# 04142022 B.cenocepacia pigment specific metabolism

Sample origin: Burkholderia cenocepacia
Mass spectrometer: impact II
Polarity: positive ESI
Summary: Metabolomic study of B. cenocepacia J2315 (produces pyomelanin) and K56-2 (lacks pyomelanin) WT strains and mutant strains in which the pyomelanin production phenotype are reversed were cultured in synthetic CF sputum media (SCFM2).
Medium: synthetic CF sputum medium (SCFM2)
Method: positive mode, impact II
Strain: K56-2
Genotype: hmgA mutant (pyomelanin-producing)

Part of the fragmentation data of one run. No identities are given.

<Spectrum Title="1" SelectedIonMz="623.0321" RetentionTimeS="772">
<Mz>125.991 289.942 331.954 351.960 393.971 413.977 415.971 455.988 475.994 477.989 540.006 558.018 623.033</Mz>
<y>0.114 0.124 0.197 0.156 0.266 0.202 0.185 0.183 0.257 0.387 0.624 0.242 1.000</y>
</Spectrum>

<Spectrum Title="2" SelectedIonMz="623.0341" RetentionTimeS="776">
<Mz>290.929 331.954 351.959 393.970 413.978 415.973 475.995 477.989 540.006 558.017 623.031</Mz>
<y>0.138 0.230 0.137 0.376 0.147 0.165 0.300 0.285 0.875 0.250 1.000</y>
</Spectrum>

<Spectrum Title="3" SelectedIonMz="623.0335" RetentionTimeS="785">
<Mz>125.991 289.945 331.954 393.970 413.975 455.988 475.993 477.989 540.006 558.015 623.032</Mz>
<y>0.138 0.178 0.265 0.423 0.174 0.274 0.383 0.427 0.735 0.328 1.000</y>
</Spectrum>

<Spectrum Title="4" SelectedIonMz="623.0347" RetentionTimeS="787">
<Mz>125.990 269.936 331.954 351.959 393.969 413.977 415.972 455.989 475.995 477.989 540.005 558.018 623.030</Mz>
<y>0.098 0.120 0.235 0.171 0.351 0.222 0.207 0.230 0.339 0.396 0.706 0.311 1.000</y>
</Spectrum>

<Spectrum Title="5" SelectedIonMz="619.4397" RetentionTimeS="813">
<Mz>301.142 302.147 540.005 619.438</Mz>
<y>0.081 0.032 0.058 1.000</y>
</Spectrum>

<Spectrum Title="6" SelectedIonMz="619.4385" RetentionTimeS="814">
<Mz>301.142 302.145 540.006 619.438</Mz>
<y>0.087 0.028 0.054 1.000</y>
</Spectrum>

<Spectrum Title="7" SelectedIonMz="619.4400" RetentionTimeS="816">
<Mz>301.141 540.007 619.437</Mz>
<y>0.106 0.039 1.000</y>
</Spectrum>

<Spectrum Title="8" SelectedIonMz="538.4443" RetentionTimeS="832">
<Mz>83.085 351.322 352.326 377.339 378.343 417.369 418.373 473.436 491.443 492.451 538.443</Mz>
<y>0.053 0.485 0.107 0.646 0.176 0.450 0.118 0.081 0.197 0.055 1.000</y>
</Spectrum>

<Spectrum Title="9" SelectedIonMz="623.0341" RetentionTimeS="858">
<Mz>125.991 269.938 331.955 351.959 393.970 413.978 415.972 455.987 475.994 477.989 540.006 558.020 623.031</Mz>
<y>0.138 0.137 0.246 0.249 0.378 0.283 0.223 0.299 0.350 0.391 0.679 0.235 1.000</y>
</Spectrum>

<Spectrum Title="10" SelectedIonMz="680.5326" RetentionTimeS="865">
<Mz>112.028 231.143 350.258 350.760 353.266 354.270 515.394 515.899 516.400</Mz>
<y>0.051 0.231 0.240 0.096 1.000 0.220 0.209 0.118 0.040</y>
</Spectrum>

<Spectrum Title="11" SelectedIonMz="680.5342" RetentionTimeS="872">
<Mz>231.143 350.258 350.760 353.266 354.270 515.395 515.897</Mz>
<y>0.051 0.202 0.082 1.000 0.184 0.137 0.093</y>
</Spectrum>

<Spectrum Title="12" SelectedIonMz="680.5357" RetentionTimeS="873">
<Mz>231.144 350.258 350.760 353.266 354.270 515.396 515.897</Mz>
<y>0.042 0.213 0.091 1.000 0.211 0.132 0.077</y>
</Spectrum>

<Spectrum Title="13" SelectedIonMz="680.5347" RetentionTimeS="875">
<Mz>231.143 350.258 350.760 353.266 354.270 515.396 515.898</Mz>
<y>0.039 0.217 0.086 1.000 0.208 0.116 0.083</y>
</Spectrum>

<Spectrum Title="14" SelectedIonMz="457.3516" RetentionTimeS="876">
<Mz>144.080 168.081 382.348 383.351 438.336 439.340 455.362 457.350</Mz>
<y>0.106 0.102 0.047 0.030 0.114 0.064 0.095 1.000</y>
</Spectrum>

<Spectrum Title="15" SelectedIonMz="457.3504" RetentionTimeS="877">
<Mz>144.081 168.081 438.340 439.340 455.363 457.349</Mz>
<y>0.061 0.042 0.103 0.049 0.064 1.000</y>
</Spectrum>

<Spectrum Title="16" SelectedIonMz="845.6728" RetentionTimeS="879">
<Mz>350.258 350.759 351.261 359.265 515.395 515.897 516.398 516.901 680.534 681.036</Mz>
<y>1.000 0.458 0.104 0.030 0.605 0.427 0.137 0.048 0.035 0.031</y>
</Spectrum>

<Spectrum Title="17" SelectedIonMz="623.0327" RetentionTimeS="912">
<Mz>289.942 331.952 393.971 413.978 475.993 477.989 540.004 558.018 623.029</Mz>
<y>0.166 0.232 0.371 0.227 0.294 0.394 0.748 0.249 1.000</y>
</Spectrum>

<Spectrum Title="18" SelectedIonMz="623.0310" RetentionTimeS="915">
<Mz>351.958 393.972 415.970 455.986 475.995 477.989 540.004 623.033</Mz>
<y>0.188 0.398 0.187 0.191 0.234 0.360 0.692 1.000</y>
</Spectrum>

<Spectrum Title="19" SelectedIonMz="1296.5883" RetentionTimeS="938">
<Mz>659.287 660.290 661.294 977.435 977.935 978.439 978.938 1296.587</Mz>
<y>1.000 0.335 0.073 0.130 0.148 0.086 0.034 0.479</y>
</Spectrum>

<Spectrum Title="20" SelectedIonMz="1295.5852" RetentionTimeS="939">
<Mz>659.287 660.291 661.293 977.434 977.938 978.438 978.941 1295.584</Mz>
<y>1.000 0.344 0.071 0.143 0.142 0.085 0.035 0.512</y>
</Spectrum>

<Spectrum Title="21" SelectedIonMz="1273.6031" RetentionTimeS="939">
<Mz>581.243 582.247 637.305 638.308 639.312 1273.601</Mz>
<y>0.150 0.039 1.000 0.337 0.063 0.603</y>
</Spectrum>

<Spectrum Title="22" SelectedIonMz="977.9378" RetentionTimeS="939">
<Mz>659.287 660.291 661.293 974.927 977.936</Mz>
<y>1.000 0.372 0.071 0.041 0.908</y>
</Spectrum>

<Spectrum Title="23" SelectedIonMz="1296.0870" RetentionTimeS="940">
<Mz>659.287 660.290 661.294 977.435 977.935 978.436 978.941 1296.085</Mz>
<y>1.000 0.346 0.069 0.121 0.142 0.072 0.040 0.275</y>
</Spectrum>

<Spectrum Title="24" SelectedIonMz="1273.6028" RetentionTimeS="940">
<Mz>581.242 582.246 637.305 638.308 639.310 1273.601</Mz>
<y>0.137 0.044 1.000 0.308 0.059 0.551</y>
</Spectrum>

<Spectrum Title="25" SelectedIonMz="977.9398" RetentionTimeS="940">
<Mz>659.286 660.291 661.293 974.928 977.935</Mz>
<y>1.000 0.359 0.083 0.033 0.930</y>
</Spectrum>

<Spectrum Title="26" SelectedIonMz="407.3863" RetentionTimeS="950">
<Mz>197.176 295.261 351.324 352.328 407.385</Mz>
<y>0.055 0.156 0.301 0.066 1.000</y>
</Spectrum>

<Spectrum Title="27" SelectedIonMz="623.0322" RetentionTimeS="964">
<Mz>125.991 331.953 393.974 413.977 415.973 455.989 475.995 477.990 540.004 558.018 623.033</Mz>
<y>0.206 0.219 0.312 0.222 0.213 0.330 0.303 0.356 0.841 0.341 1.000</y>
</Spectrum>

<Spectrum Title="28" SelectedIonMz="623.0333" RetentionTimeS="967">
<Mz>351.962 393.972 415.971 475.994 477.989 540.006 558.018 623.032</Mz>
<y>0.202 0.394 0.219 0.324 0.388 0.703 0.246 1.000</y>
</Spectrum>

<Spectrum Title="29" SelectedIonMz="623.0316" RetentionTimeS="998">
<Mz>393.970 413.976 455.988 475.993 477.988 540.006 558.015 623.030</Mz>
<y>0.331 0.207 0.167 0.195 0.379 0.658 0.201 1.000</y>
</Spectrum>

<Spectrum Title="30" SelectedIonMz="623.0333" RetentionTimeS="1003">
<Mz>331.954 393.969 415.972 477.988 540.006 558.014 623.030</Mz>
<y>0.203 0.274 0.185 0.464 0.687 0.196 1.000</y>
</Spectrum>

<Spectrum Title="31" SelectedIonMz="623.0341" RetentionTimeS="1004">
<Mz>351.959 393.973 475.993 477.989 540.007 558.016 623.033</Mz>
<y>0.191 0.279 0.195 0.392 0.699 0.226 1.000</y>
</Spectrum>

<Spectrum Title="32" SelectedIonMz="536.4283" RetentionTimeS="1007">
<Mz>277.216 291.229 292.238 293.245 319.259 324.226 335.291 347.293 352.308 415.357 416.362 417.366 419.350 420.351 489.427 490.432 536.428</Mz>
<y>0.097 0.074 0.077 0.065 0.074 0.105 0.069 0.109 0.067 0.116 0.101 0.061 0.136 0.045 0.268 0.139 1.000</y>
</Spectrum>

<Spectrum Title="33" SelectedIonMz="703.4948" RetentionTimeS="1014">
<Mz>184.074 301.144 703.497</Mz>
<y>0.180 0.051 1.000</y>
</Spectrum>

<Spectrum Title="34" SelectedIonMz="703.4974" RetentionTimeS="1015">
<Mz>184.074 301.141 703.496</Mz>
<y>0.136 0.042 1.000</y>
</Spectrum>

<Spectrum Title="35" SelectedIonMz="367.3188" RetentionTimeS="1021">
<Mz>81.070 367.318</Mz>
<y>0.053 1.000</y>
</Spectrum>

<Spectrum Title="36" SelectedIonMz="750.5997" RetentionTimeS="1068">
<Mz>301.142 413.266 414.270</Mz>
<y>0.128 1.000 0.226</y>
</Spectrum>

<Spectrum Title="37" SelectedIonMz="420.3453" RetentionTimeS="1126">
<Mz>71.085 114.091 122.058 149.023 420.345</Mz>
<y>0.045 0.055 0.177 0.157 1.000</y>
</Spectrum>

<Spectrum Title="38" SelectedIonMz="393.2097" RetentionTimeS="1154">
<Mz>309.276 365.339 366.343 393.208</Mz>
<y>0.082 0.271 0.054 1.000</y>
</Spectrum>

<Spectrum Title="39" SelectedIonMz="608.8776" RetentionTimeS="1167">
<Mz>200.952 327.226 472.904</Mz>
<y>1.000 0.352 0.348</y>
</Spectrum>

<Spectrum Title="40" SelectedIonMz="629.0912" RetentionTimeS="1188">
<Mz>627.400 629.092</Mz>
<y>0.058 1.000</y>
</Spectrum>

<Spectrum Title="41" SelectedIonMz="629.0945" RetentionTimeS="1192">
<Mz>627.315 629.090</Mz>
<y>0.041 1.000</y>
</Spectrum>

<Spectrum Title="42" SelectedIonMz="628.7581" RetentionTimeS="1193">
<Mz>627.318 628.758 629.092</Mz>
<y>0.047 0.897 1.000</y>
</Spectrum>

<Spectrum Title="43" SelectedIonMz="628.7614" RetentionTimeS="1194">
<Mz>627.318 628.758 629.093</Mz>
<y>0.056 0.976 1.000</y>
</Spectrum>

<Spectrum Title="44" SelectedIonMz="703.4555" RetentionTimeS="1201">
<Mz>226.953 703.453</Mz>
<y>0.041 1.000</y>
</Spectrum>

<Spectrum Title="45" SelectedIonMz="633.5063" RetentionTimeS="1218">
<Mz>90.976 226.951 631.487 633.504</Mz>
<y>0.041 0.066 0.154 1.000</y>
</Spectrum>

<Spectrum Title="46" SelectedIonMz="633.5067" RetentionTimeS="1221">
<Mz>90.977 631.489 633.505</Mz>
<y>0.040 0.171 1.000</y>
</Spectrum>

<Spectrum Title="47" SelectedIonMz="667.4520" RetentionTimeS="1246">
<Mz>666.781 667.451 667.785</Mz>
<y>0.050 0.946 1.000</y>
</Spectrum>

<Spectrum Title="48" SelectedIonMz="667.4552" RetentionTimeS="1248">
<Mz>115.086 622.031 667.453</Mz>
<y>0.037 0.074 1.000</y>
</Spectrum>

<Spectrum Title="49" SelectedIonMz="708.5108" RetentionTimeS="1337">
<Mz>383.143 439.204 440.207 495.266 496.269 497.274 551.328 552.332 553.335 607.391 608.393 663.452 664.457 665.460 706.146 706.482 706.815 708.510</Mz>
<y>0.036 0.243 0.054 1.000 0.302 0.042 0.458 0.160 0.033 0.134 0.056 0.613 0.246 0.071 0.101 0.161 0.096 0.883</y>
</Spectrum>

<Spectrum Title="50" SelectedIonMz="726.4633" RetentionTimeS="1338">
<Mz>685.434 686.439 687.441</Mz>
<y>1.000 0.437 0.104</y>
</Spectrum>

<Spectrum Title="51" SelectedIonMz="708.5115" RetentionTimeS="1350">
<Mz>383.141 439.203 440.208 495.265 496.270 497.273 551.327 552.331 607.390 608.393 663.452 664.455 665.457 706.479 706.815 708.509</Mz>
<y>0.038 0.265 0.078 1.000 0.316 0.050 0.520 0.172 0.145 0.052 0.605 0.260 0.048 0.040 0.031 0.880</y>
</Spectrum>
